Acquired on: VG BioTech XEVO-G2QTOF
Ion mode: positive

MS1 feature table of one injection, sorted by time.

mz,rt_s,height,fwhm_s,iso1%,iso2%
305.168,115,6.6e2,2,-,-
130.966,115,7.9e2,7,-,-
186.075,116,8.7e2,6,-,-
141.110,116,8.1e2,3,-,-
143.034,116,5.9e2,3,-,-
178.090,116,5.5e2,1,-,-
256.153,116,1.3e3,3,-,-
186.078,117,7.4e2,1,-,-
139.038,117,5.6e2,3,-,-
259.074,117,7.4e2,1,-,-
184.060,118,7.3e2,2,-,-
178.086,118,9.2e2,3,15,-
241.151,118,6.3e2,1,-,-
302.089,118,6.7e2,1,-,-
325.142,119,9.6e2,2,-,-
256.159,119,1.1e3,1,-,-
259.071,119,6.7e2,1,-,-
256.154,119,1.3e3,2,-,-
138.091,119,8.8e2,3,-,-
183.063,119,9.0e2,2,-,-
165.056,119,8.1e2,3,-,-
198.080,119,7.7e2,2,-,-
342.140,119,5.8e2,2,-,-
302.086,120,9.0e2,3,-,-
342.144,120,7.8e2,1,-,-
198.077,120,6.6e2,1,-,-
138.089,120,6.0e2,1,-,-
137.059,120,5.7e2,3,-,-
222.094,120,1.3e3,3,-,-
211.059,120,7.0e2,2,-,-
198.073,120,5.7e2,1,-,-
544.235,121,9.1e2,2,-,-
352.139,121,8.1e2,2,-,-
259.076,121,6.2e2,2,-,-
544.244,121,6.6e2,1,-,-
163.086,121,5.9e2,3,-,-
355.102,121,1.6e3,5,-,-
193.070,121,7.9e2,4,-,-
230.103,122,5.4e2,1,-,-
434.200,123,5.6e2,1,-,-
318.040,123,6.6e2,1,-,-
371.145,123,1.9e3,4,-,-
153.080,123,6.2e2,3,-,-
209.091,123,1.3e3,3,-,-
480.244,123,1.3e3,3,-,-
384.154,123,9.1e2,1,-,-
353.133,124,8.5e2,2,-,-
145.049,124,8.3e2,3,-,-
229.108,124,8.1e2,3,-,-
127.039,124,7.1e2,3,-,-
233.983,124,8.6e2,2,-,-
303.084,124,1.3e3,5,-,-
318.041,125,6.1e2,1,-,-
383.142,125,1.1e3,2,17,-
181.049,125,1.7e3,5,13,-
301.149,127,9.3e2,3,28,-
190.050,128,1.9e3,4,-,-
138.091,128,9.6e2,3,-,-
271.077,128,1.8e3,1,19,-
342.146,128,1.0e3,1,-,-
121.064,128,5.8e2,4,-,-
193.072,129,6.9e2,1,-,-
190.107,129,1.2e3,3,-,-
345.149,129,8.1e2,1,-,-
345.144,129,1.2e3,4,-,-
144.101,129,9.5e2,2,-,-
150.072,129,8.9e2,3,-,-
271.075,130,9.3e2,1,-,-
130.966,130,7.4e2,6,-,-
467.047,130,5.5e2,1,26,-
321.094,131,1.6e3,2,21,12
328.196,131,1.6e3,3,-,-
458.156,131,6.3e2,2,-,-
139.038,131,1.4e3,3,-,-
130.965,132,8.0e2,4,-,-
321.094,132,8.9e2,1,-,-
247.132,132,6.3e2,1,-,-
368.103,133,1.3e3,3,-,-
225.087,133,8.1e2,3,18,-
206.048,133,5.8e2,3,-,-
387.143,133,5.8e2,1,-,-
532.220,133,6.1e2,1,-,-
371.145,134,1.1e3,3,-,-
190.143,134,8.5e2,2,-,-
311.110,134,7.7e2,2,-,-
382.035,134,8.6e2,4,-,-
145.049,134,5.8e2,3,-,-
382.038,134,6.6e2,1,-,-
311.114,135,9.2e2,1,-,-
385.090,135,1.7e3,3,-,-
197.077,135,5.6e2,1,-,-
149.060,135,1.0e3,5,-,-
135.044,135,9.1e2,4,-,-
209.091,135,6.9e2,2,-,-
127.039,136,1.9e3,4,-,-
512.214,136,8.2e2,2,-,-
168.067,136,5.8e2,1,-,-
289.093,136,1.2e3,2,-,-
147.043,136,5.5e2,1,-,-
209.089,136,7.5e2,3,-,-
